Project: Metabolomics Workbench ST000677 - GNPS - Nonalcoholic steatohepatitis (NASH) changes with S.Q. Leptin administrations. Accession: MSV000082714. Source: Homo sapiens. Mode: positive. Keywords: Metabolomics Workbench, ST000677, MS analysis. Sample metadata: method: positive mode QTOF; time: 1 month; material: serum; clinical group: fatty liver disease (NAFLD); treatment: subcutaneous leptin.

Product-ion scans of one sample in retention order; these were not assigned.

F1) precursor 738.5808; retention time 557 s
680.621:1.000
440.383:0.400
439.374:0.347
577.513:0.347
441.385:0.346
465.387:0.321
464.381:0.268
549.481:0.225
493.416:0.181
576.506:0.173
492.406:0.168
438.371:0.138
520.440:0.130
80.949:0.123
548.477:0.107
463.380:0.096
521.450:0.084
721.624:0.077
703.571:0.077
605.535:0.075
467.398:0.070
522.462:0.069
523.459:0.057
491.406:0.054
437.375:0.051
466.393:0.049
519.447:0.042
679.627:0.040
551.488:0.040
720.678:0.038
637.675:0.037
703.607:0.037
550.483:0.036
495.436:0.035
438.354:0.033
575.514:0.030

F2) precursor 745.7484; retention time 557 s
745.743:1.000
88.113:0.268
641.629:0.064
604.533:0.048
184.073:0.043
88.077:0.034
680.616:0.030
743.369:0.020
604.581:0.018
685.623:0.017
727.716:0.016
741.621:0.013
679.618:0.012
667.816:0.012
641.663:0.012
530.468:0.011
743.254:0.010
741.589:0.010
355.251:0.007
709.701:0.006
310.304:0.006
687.572:0.006
685.634:0.006

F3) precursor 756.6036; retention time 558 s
756.609:1.000
696.585:0.281
337.240:0.144
184.074:0.029
397.296:0.011
636.537:0.009
416.304:0.006
355.257:0.006

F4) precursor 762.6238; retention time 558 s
680.622:1.000
465.395:0.365
491.408:0.216
573.489:0.173
545.456:0.155
519.442:0.147
463.376:0.098
601.516:0.097
184.073:0.072
702.609:0.062
745.634:0.056
547.475:0.048
517.429:0.030
343.257:0.018
575.505:0.016
263.236:0.014
727.628:0.012
760.225:0.011

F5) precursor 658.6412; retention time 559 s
640.630:1.000
658.649:0.276
360.353:0.148

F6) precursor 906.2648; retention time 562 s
906.262:1.000
429.089:0.134
355.070:0.080
341.019:0.031
281.053:0.024
221.084:0.022
503.111:0.013
889.240:0.011
295.104:0.009
415.039:0.008
184.071:0.007
207.031:0.006
489.057:0.006

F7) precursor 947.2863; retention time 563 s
947.288:1.000
59.063:0.029
944.281:0.008

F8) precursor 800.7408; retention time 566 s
782.741:1.000
800.746:0.491
502.497:0.181
264.269:0.163
184.072:0.018
599.493:0.013
503.410:0.012
522.523:0.011
501.412:0.010
236.238:0.010

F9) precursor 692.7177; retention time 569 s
414.267:1.000
413.266:0.617
674.685:0.467
301.141:0.329
302.143:0.189
264.267:0.050
674.724:0.037
292.298:0.034
656.684:0.030
648.640:0.024
675.698:0.019
675.577:0.018
644.677:0.016
282.281:0.015
412.974:0.014
310.314:0.013
675.649:0.011
278.285:0.011
656.658:0.011

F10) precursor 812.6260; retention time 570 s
795.629:1.000
197.080:0.744
184.073:0.295
575.508:0.259
777.623:0.118
573.493:0.097
237.114:0.066
149.132:0.052
467.407:0.041
713.561:0.041
539.420:0.040
251.124:0.039
599.546:0.039
263.129:0.036
135.116:0.035
189.164:0.034
177.164:0.034
163.146:0.033
217.195:0.032
203.180:0.030
577.422:0.030
509.358:0.029
603.440:0.028
313.282:0.027

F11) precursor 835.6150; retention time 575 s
576.510:1.000
604.541:0.909
548.478:0.816
575.507:0.368
547.476:0.348
603.536:0.321
776.596:0.315
550.494:0.273
88.113:0.247
574.492:0.238
652.605:0.133
573.486:0.132
549.492:0.119
522.463:0.096
818.694:0.093
578.518:0.088
184.073:0.072
590.492:0.063
538.453:0.051
521.453:0.050
564.467:0.050
818.724:0.046
536.446:0.034
535.443:0.032

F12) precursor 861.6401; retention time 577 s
861.645:1.000
602.521:0.205
574.492:0.153
601.519:0.076
573.491:0.075
576.507:0.059
88.112:0.051
600.506:0.042
844.718:0.035
575.505:0.029
548.471:0.019
564.468:0.015
604.539:0.012
599.501:0.012
547.471:0.010
590.485:0.010
563.473:0.009
760.586:0.009
562.467:0.007
795.645:0.006
89.115:0.006
589.474:0.005

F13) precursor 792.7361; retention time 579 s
494.429:1.000
495.432:0.987
493.421:0.786
603.526:0.605
547.465:0.558
575.495:0.528
775.677:0.470
546.461:0.450
492.415:0.447
521.447:0.423
520.446:0.406
574.488:0.396
602.521:0.367
519.433:0.354
577.511:0.292
549.479:0.280
548.477:0.223
576.509:0.203
491.411:0.169
518.430:0.154
545.460:0.128
497.447:0.126
496.449:0.119
601.521:0.087
522.466:0.087
757.660:0.076
523.464:0.072
790.166:0.056
573.498:0.046
517.426:0.045
605.544:0.045
263.234:0.039

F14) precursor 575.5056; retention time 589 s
575.503:1.000
280.163:0.142
279.160:0.102
149.021:0.078
205.086:0.057
206.087:0.037
150.027:0.025
263.243:0.015
121.100:0.006
137.137:0.006
67.057:0.006
85.105:0.006
95.086:0.005
517.520:0.005

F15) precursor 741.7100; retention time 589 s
468.413:1.000
467.409:0.603
552.506:0.497
496.444:0.464
524.474:0.372
495.442:0.226
523.472:0.139
551.508:0.134
440.381:0.084
439.376:0.061
580.537:0.032
239.235:0.018
739.323:0.015
240.239:0.013

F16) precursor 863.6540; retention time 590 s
863.661:1.000
576.508:0.240
575.504:0.125
604.540:0.095
602.525:0.038
603.534:0.033
88.113:0.030
846.729:0.023
550.488:0.015
564.472:0.015
578.526:0.014
574.490:0.014
601.516:0.013
547.468:0.010
549.499:0.009
566.485:0.008
548.489:0.007
548.467:0.006
563.468:0.006
781.558:0.006
797.649:0.006
589.477:0.005

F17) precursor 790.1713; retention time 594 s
772.738:1.000
551.503:0.816
184.068:0.619
492.507:0.578
185.068:0.354
184.084:0.282
772.758:0.241
772.773:0.241
313.276:0.077

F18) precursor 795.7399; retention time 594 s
497.447:1.000
496.444:0.876
549.477:0.770
521.447:0.746
550.481:0.738
522.453:0.700
578.514:0.693
498.450:0.607
577.512:0.545
495.436:0.485
548.476:0.393
520.445:0.345
523.462:0.255
494.427:0.229
576.515:0.224
524.472:0.213
580.533:0.157
778.703:0.135
552.497:0.114
551.493:0.114
547.464:0.111
606.552:0.103
579.525:0.099
605.537:0.076
493.424:0.070
575.509:0.063
519.440:0.046

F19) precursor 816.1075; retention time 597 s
184.072:1.000
577.513:0.206
758.584:0.179
519.448:0.111
185.081:0.072
356.067:0.050
799.703:0.048
575.498:0.043
797.838:0.038
205.166:0.029
799.683:0.025
186.081:0.021

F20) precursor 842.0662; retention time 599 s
575.502:1.000
603.538:0.896
825.696:0.780
577.521:0.508
597.496:0.474
569.454:0.389
521.453:0.345
571.469:0.334
547.471:0.322
543.433:0.298
823.816:0.278
523.461:0.262
601.519:0.261
823.746:0.223
184.072:0.221
545.441:0.217
552.505:0.182
550.490:0.182
627.513:0.175
825.654:0.156
233.189:0.154
545.466:0.145
547.487:0.141
264.255:0.139
573.494:0.135
823.778:0.134
784.609:0.130
549.493:0.114
599.476:0.104
599.502:0.100
579.528:0.093
576.504:0.093
215.184:0.080
585.455:0.075
584.458:0.075
578.512:0.075

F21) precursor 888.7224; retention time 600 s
577.520:1.000
871.742:0.317
615.501:0.077
575.506:0.071
589.483:0.047
601.521:0.031
313.274:0.028
603.533:0.027
853.728:0.026
277.216:0.016
339.290:0.016
88.113:0.011
259.206:0.011
571.473:0.010
575.684:0.010
885.928:0.010

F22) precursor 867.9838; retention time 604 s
580.533:1.000
579.525:0.860
578.521:0.495
577.523:0.270
88.112:0.214
563.794:0.200
578.555:0.121
799.680:0.116
576.502:0.113
523.485:0.103
566.503:0.103
550.474:0.087
612.883:0.087
850.738:0.086
564.788:0.082
864.996:0.081
551.498:0.078
607.557:0.072
594.499:0.072
89.117:0.066
552.503:0.063
601.516:0.058
853.722:0.046
849.882:0.046
807.597:0.045
592.487:0.038
584.574:0.038
572.475:0.038
850.802:0.034
780.582:0.033
240.244:0.030
623.513:0.029
613.889:0.029
610.857:0.029
605.548:0.029
597.515:0.029

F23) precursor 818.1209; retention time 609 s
521.464:1.000
573.485:0.887
547.476:0.867
800.796:0.572
577.495:0.567
184.071:0.388
313.283:0.358
575.497:0.242
549.493:0.237
587.585:0.163
545.449:0.157
538.546:0.156
523.471:0.154
520.540:0.154
184.087:0.137

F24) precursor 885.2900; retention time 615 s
866.832:1.000
563.501:0.938
867.842:0.599
885.291:0.430
564.509:0.419
868.752:0.293
264.269:0.212
586.596:0.194
877.732:0.194
625.517:0.179
585.488:0.178
587.508:0.169
867.745:0.146
589.519:0.138
580.829:0.130
611.504:0.122
575.508:0.121
586.493:0.114
590.532:0.109
598.497:0.108
599.499:0.104
597.485:0.104
576.508:0.089
602.523:0.084
561.481:0.082
287.237:0.079
612.895:0.077
588.507:0.072
626.532:0.072
600.507:0.072
269.227:0.068
581.845:0.067
612.527:0.061
613.891:0.056
262.255:0.052
612.503:0.051

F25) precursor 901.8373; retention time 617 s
602.520:1.000
884.774:0.941
603.529:0.940
601.514:0.886
604.532:0.816
600.510:0.494
605.545:0.233
606.547:0.187
866.763:0.133
599.505:0.123
628.533:0.120
627.528:0.117
577.513:0.107
578.517:0.082
576.509:0.082
898.916:0.064
883.772:0.057
626.524:0.056
263.236:0.031
575.499:0.030
264.239:0.028
340.293:0.027
265.249:0.027
339.288:0.025
629.547:0.023
630.552:0.022
262.225:0.020
261.222:0.019
341.298:0.017
338.279:0.017
59.062:0.015
266.257:0.015
597.865:0.014
786.687:0.012

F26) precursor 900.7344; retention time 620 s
883.769:1.000
601.513:0.846
603.528:0.806
602.524:0.707
600.509:0.693
605.543:0.401
604.540:0.385
627.529:0.365
599.503:0.300
626.525:0.289
577.514:0.267
576.509:0.239
865.760:0.161
578.523:0.141
579.527:0.136
575.504:0.115
625.520:0.080
598.492:0.074
897.917:0.072
339.288:0.051
882.763:0.051
629.544:0.050
340.293:0.049
628.540:0.042
261.221:0.039
263.236:0.035
551.496:0.034
550.492:0.034
262.224:0.032
289.252:0.025
265.251:0.025
337.274:0.023
338.278:0.023
290.256:0.023
264.240:0.023
597.491:0.020

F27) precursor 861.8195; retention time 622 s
564.509:1.000
562.492:0.888
602.524:0.736
588.507:0.615
563.503:0.574
604.538:0.540
561.486:0.499
576.508:0.470
601.519:0.347
844.747:0.319
587.504:0.270
575.505:0.253
603.538:0.237
843.831:0.220
574.489:0.186
590.519:0.179
566.518:0.172
578.524:0.113
573.491:0.096
589.518:0.087
565.520:0.074
339.290:0.074
826.744:0.062
859.019:0.050
340.293:0.047
538.490:0.043
577.516:0.042
263.235:0.032
560.477:0.030
537.490:0.030
548.478:0.029
592.540:0.028
587.603:0.025

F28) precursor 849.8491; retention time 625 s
576.507:1.000
575.503:0.742
552.507:0.707
550.491:0.657
551.503:0.538
578.522:0.498
549.489:0.479
604.540:0.336
577.519:0.297
603.536:0.145
832.750:0.115
847.063:0.055
548.477:0.050
263.237:0.045
313.274:0.042
239.237:0.037
814.739:0.031
547.472:0.028
314.278:0.025
264.240:0.023
265.252:0.019
574.670:0.018
240.240:0.017
245.226:0.014
237.222:0.011
339.288:0.010

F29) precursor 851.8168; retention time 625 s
577.513:1.000
578.517:0.922
552.505:0.547
576.508:0.527
553.513:0.507
551.498:0.442
554.514:0.351
550.493:0.249
579.527:0.224
580.527:0.192
575.504:0.125
606.545:0.122
605.540:0.118
549.487:0.080
834.762:0.059
604.545:0.055
849.059:0.019
264.239:0.015
314.279:0.014

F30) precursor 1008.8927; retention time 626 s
102.128:1.000
948.767:0.324
874.790:0.311
575.517:0.168
152.068:0.086
